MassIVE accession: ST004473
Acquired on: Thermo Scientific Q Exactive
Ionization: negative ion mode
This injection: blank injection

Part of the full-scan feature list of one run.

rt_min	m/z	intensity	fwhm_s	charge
7.05	159.030	3.3e6	8	1
7.05	187.061	1.3e6	8	-
7.05	189.040	1.2e6	14	1
7.06	134.895	2.4e6	19	-
7.06	98.967	1.6e6	22	-
7.06	115.040	2.8e6	13	1
7.07	257.176	1.2e6	8	1
7.09	255.233	3.3e6	95	1
7.09	209.949	1.5e7	8	1
7.12	130.087	1.6e6	314	-
7.13	195.030	1.2e6	13	1
7.17	283.264	2.2e6	104	-
7.22	243.160	1.9e6	12	1
7.23	89.024	2.5e7	16	-
7.29	209.949	3.4e6	1	1
7.38	146.966	4.4e6	216	-
7.49	103.040	1.4e6	17	-
7.71	142.020	1.3e6	54	-
7.73	201.113	1.3e6	18	-
7.75	75.009	3.2e6	18	-
7.78	217.003	4.7e6	48	-
7.89	203.056	1.5e6	6	1
7.89	201.040	1.4e6	6	1
7.90	165.019	9.9e6	7	1
7.90	121.029	5.8e6	65	1
7.90	159.066	2.2e6	7	1
7.90	187.098	1.5e6	7	1
7.95	134.895	3.2e6	14	-
7.99	94.981	4.2e6	61	-
8.44	131.035	2.2e6	25	-
8.53	92.928	1.3e6	1	-
9.82	201.026	1.6e6	51	-
9.87	217.003	7.2e6	51	-
9.93	174.992	1.5e6	46	1
9.98	187.098	1.9e6	6	1
9.98	187.025	1.2e6	6	1
9.99	165.019	1.2e7	6	1
9.99	201.041	2.0e6	5	1
10.00	173.082	3.9e6	6	1
10.03	159.066	5.6e6	7	1
10.22	131.035	5.0e6	7	1
10.40	173.045	1.3e6	11	1
10.49	161.045	9.9e6	10	-
10.52	145.051	1.5e6	15	-
10.77	131.035	1.1e7	11	1
11.41	73.029	1.7e6	22	1
11.43	117.019	1.4e7	11	-
11.54	134.895	2.1e6	53	-
11.82	103.004	1.2e7	16	-
13.00	96.960	5.5e6	11	-
13.01	147.030	3.4e6	44	-
13.09	105.989	1.9e6	362	-
13.49	116.929	4.6e6	14	-
13.49	194.906	2.4e6	15	-
13.49	134.895	1.9e6	15	-
13.74	96.939	2.6e6	17	-
13.77	196.895	9.4e6	22	-
13.77	178.973	4.8e6	41	1
13.77	96.961	3.6e6	20	-
13.77	97.000	2.8e6	14	-
13.80	96.970	1.6e8	28	1
13.80	194.946	2.7e7	19	1
13.80	78.959	2.4e7	28	-
13.80	176.936	1.0e7	19	-
13.80	292.924	8.1e6	17	1
13.80	390.901	1.7e6	15	-
13.80	314.906	1.4e6	22	-
13.83	216.928	3.3e6	26	-
13.83	174.947	2.6e6	85	-
13.83	156.991	1.6e6	46	-
13.91	86.000	2.1e6	252	-
13.98	97.001	1.8e6	9	-
13.98	96.940	1.2e6	11	-
14.03	96.939	1.9e6	34	-
16.06	194.946	4.9e6	60	-
16.06	292.924	1.2e6	39	-
16.06	176.936	1.8e6	58	-
16.84	191.020	2.0e6	86	-
16.84	194.906	1.5e6	30	-
16.85	94.981	7.4e6	195	-
16.86	119.017	1.3e6	199	-
16.93	155.002	1.3e7	224	-
16.99	176.984	1.7e6	13	-
17.00	141.070	5.7e6	5	-
17.01	126.905	1.6e6	10	-
17.02	140.952	1.2e6	3	-
17.03	140.963	7.5e6	6	-
17.04	204.971	3.5e6	9	-
17.04	286.974	2.7e6	12	-
17.05	146.966	4.6e6	4	-
17.05	246.981	1.1e7	18	-
17.05	140.953	2.2e6	4	-
17.06	172.958	1.5e6	5	-
17.06	99.006	2.2e7	61	-
17.06	141.080	2.4e6	2	1
17.07	260.976	5.7e6	49	-
17.07	142.996	4.4e6	8	-
17.07	368.977	2.9e6	15	-
17.08	116.972	1.5e6	5	-
17.08	78.959	2.1e6	2	-
